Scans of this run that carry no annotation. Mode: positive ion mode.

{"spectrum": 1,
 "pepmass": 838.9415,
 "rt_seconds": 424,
 "msms": [[86.099, 22], [125.000, 57], [184.074, 1000], [185.076, 446], [186.078, 193], [835.961, 176]]}

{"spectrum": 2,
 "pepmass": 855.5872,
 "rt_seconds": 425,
 "msms": [[125.001, 19], [184.075, 257], [185.077, 118], [186.079, 47], [187.079, 21], [369.209, 16], [506.356, 198], [529.316, 13], [552.347, 97], [653.547, 28], [713.453, 22], [713.468, 22], [839.634, 201], [839.665, 8], [852.899, 12], [855.591, 1000]]}

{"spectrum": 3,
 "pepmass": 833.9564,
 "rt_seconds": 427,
 "msms": [[124.998, 65], [146.983, 117], [184.073, 758], [185.074, 56], [628.521, 241], [628.552, 138], [649.515, 63], [650.516, 1000], [653.541, 42], [774.505, 643], [774.540, 268], [822.632, 47]]}

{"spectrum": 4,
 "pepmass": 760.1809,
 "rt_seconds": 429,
 "msms": [[124.999, 79], [166.061, 30], [184.073, 1000]]}

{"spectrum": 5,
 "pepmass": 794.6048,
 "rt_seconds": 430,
 "msms": [[184.074, 154], [653.552, 511], [794.599, 1000]]}

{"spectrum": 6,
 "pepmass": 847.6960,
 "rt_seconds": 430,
 "msms": [[86.099, 29], [184.074, 169], [185.077, 24], [198.090, 18], [653.558, 37], [664.537, 46], [776.615, 61], [784.594, 18], [787.534, 16], [788.531, 53], [788.624, 56], [789.621, 813], [838.638, 24], [839.635, 21], [847.687, 1000]]}

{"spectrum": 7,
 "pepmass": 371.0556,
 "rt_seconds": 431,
 "msms": [[73.050, 154], [116.968, 346], [149.047, 123], [184.866, 23], [195.036, 547], [207.034, 91], [248.982, 33], [250.969, 257], [266.998, 907], [268.945, 55], [278.973, 56], [281.050, 258], [281.062, 42], [310.999, 59], [311.010, 30], [329.006, 249], [355.072, 1000], [371.051, 461]]}

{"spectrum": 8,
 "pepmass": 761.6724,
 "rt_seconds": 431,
 "msms": [[184.073, 1000], [185.077, 157], [186.076, 46], [759.241, 57]]}

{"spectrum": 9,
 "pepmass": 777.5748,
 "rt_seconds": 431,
 "msms": [[79.064, 49], [131.085, 54], [133.097, 54], [184.072, 125], [295.327, 36], [308.299, 41], [385.274, 823], [386.278, 1000], [392.291, 524], [393.296, 522], [467.335, 51], [508.290, 71], [509.290, 83], [635.540, 40], [636.544, 293], [759.546, 36], [775.069, 29], [775.098, 88]]}

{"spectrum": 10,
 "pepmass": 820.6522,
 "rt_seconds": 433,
 "msms": [[184.073, 341], [761.547, 35], [762.600, 1000]]}

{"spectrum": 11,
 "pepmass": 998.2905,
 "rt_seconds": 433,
 "msms": [[147.066, 9], [207.032, 11], [221.084, 16], [223.064, 22], [267.000, 42], [281.051, 108], [295.103, 7], [297.083, 24], [299.060, 8], [341.018, 115], [355.071, 323], [359.030, 7], [371.102, 342], [415.037, 21], [429.089, 243], [445.120, 221], [503.108, 125], [519.138, 52], [577.128, 7], [593.160, 11], [651.144, 7], [725.166, 10], [741.194, 10], [947.221, 15], [963.252, 185], [995.129, 9], [998.290, 1000]]}

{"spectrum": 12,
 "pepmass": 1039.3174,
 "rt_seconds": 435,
 "msms": [[59.063, 39], [125.000, 21], [184.074, 301], [186.089, 18], [524.381, 26], [554.356, 21], [838.595, 15], [838.633, 302], [1039.318, 1000]]}

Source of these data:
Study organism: Homo sapiens/Rattus norvegicus
Study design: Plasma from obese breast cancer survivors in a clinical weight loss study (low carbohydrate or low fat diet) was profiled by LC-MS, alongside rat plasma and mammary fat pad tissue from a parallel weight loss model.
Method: QTOF positive mode
Project: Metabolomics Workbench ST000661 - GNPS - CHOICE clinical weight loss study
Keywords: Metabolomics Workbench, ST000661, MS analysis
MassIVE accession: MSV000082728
